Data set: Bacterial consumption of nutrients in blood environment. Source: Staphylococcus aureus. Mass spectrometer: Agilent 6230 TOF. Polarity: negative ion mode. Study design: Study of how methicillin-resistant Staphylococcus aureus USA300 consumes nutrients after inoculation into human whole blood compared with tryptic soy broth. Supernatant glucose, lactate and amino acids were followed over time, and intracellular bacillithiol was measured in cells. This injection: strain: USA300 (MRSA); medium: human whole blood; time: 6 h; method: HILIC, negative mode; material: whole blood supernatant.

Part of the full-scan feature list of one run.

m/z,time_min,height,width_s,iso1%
671.386,0.98,9.6e4,10,42
525.256,0.98,9.5e4,8,33
153.017,0.98,9.5e4,7,-
571.301,0.98,9.1e4,9,-
573.446,0.98,8.8e4,10,41
591.322,0.98,8.7e4,9,39
447.341,0.98,8.4e4,10,26
567.458,0.98,8.4e4,10,40
519.266,0.98,8.3e4,6,30
527.341,0.98,8.1e4,9,43
254.980,0.98,8.1e4,17,-
529.354,0.98,8.0e4,10,36
511.389,0.98,8.0e4,9,-
531.284,0.98,7.9e4,9,32
647.383,0.98,7.9e4,8,40
649.391,0.98,7.7e4,9,37
467.366,0.98,7.7e4,9,32
659.409,0.98,7.6e4,9,37
597.318,0.98,7.6e4,10,35
577.478,0.98,7.5e4,11,34
499.317,0.98,7.5e4,9,37
519.394,0.98,7.1e4,9,34
603.350,0.98,7.1e4,10,41
505.318,0.98,6.9e4,9,-
461.334,0.98,6.9e4,8,-
653.387,0.98,6.9e4,8,41
445.326,0.98,6.7e4,9,31
517.382,0.98,6.7e4,8,38
589.307,0.98,6.6e4,9,37
517.267,0.98,6.5e4,7,-
509.365,0.98,6.5e4,8,-
541.262,0.98,6.4e4,8,35
531.368,0.98,6.4e4,9,34
555.384,0.98,6.0e4,9,-
629.445,0.98,5.9e4,9,-
535.394,0.98,5.9e4,8,41
525.329,0.98,5.9e4,7,35
471.206,0.98,5.8e4,10,-
573.376,0.98,5.7e4,8,-
629.368,0.98,5.6e4,7,35
427.257,0.98,5.4e4,9,-
577.326,0.98,5.4e4,9,-
611.438,0.98,5.3e4,4,-
473.210,0.98,5.0e4,7,-
495.310,0.98,5.0e4,8,39
486.307,0.98,4.9e4,8,-
533.375,0.98,4.9e4,7,-
449.352,0.98,4.8e4,4,-
553.373,0.98,4.7e4,9,-
555.290,0.98,4.7e4,8,-
237.984,0.98,4.6e4,26,-
565.438,0.98,4.6e4,8,-
645.372,0.98,4.4e4,9,-
651.407,0.98,4.2e4,9,38
589.442,0.98,4.2e4,10,44
495.395,0.98,4.2e4,10,-
613.451,0.98,4.1e4,9,43
559.282,0.98,4.0e4,8,-
549.444,0.98,4.0e4,11,-
569.469,0.98,3.9e4,9,-
482.320,0.98,3.9e4,7,-
627.355,0.98,3.9e4,8,46
271.990,0.98,3.9e4,11,-
523.306,0.98,3.8e4,9,-
553.286,0.98,3.8e4,6,-
583.320,0.98,3.8e4,7,-
547.426,0.98,3.7e4,9,-
557.294,0.98,3.6e4,9,-
459.320,0.98,3.6e4,6,-
617.459,0.98,3.6e4,11,-
78.918,1.00,9.6e5,21,-
80.916,1.00,9.3e5,22,-
161.985,1.00,5.3e5,7,7
355.203,1.00,3.7e5,9,-
126.921,1.00,2.4e5,21,-
124.923,1.00,2.4e5,21,-
399.153,1.00,2.0e5,5,26
357.201,1.00,1.4e5,7,-
277.142,1.00,1.3e5,5,-
175.012,1.00,1.1e5,5,-
563.289,1.00,1.0e5,9,30
254.879,1.00,8.7e4,9,-
565.298,1.00,7.9e4,9,32
637.381,1.00,7.0e4,10,41
291.992,1.00,6.8e4,9,-
307.201,1.00,6.7e4,9,-
521.410,1.00,6.0e4,11,-
615.328,1.00,5.7e4,9,38
539.266,1.00,5.5e4,8,36
206.787,1.00,5.3e4,13,-
569.288,1.00,4.9e4,9,-
425.160,1.00,4.6e4,4,-
497.316,1.00,4.2e4,9,-
515.265,1.00,4.2e4,7,-
537.276,1.00,4.1e4,7,-
445.188,1.00,4.0e4,7,-
335.230,1.00,3.9e4,9,-
238.885,1.00,3.8e4,8,-
204.789,1.00,3.6e4,12,-
635.377,1.00,3.6e4,10,-
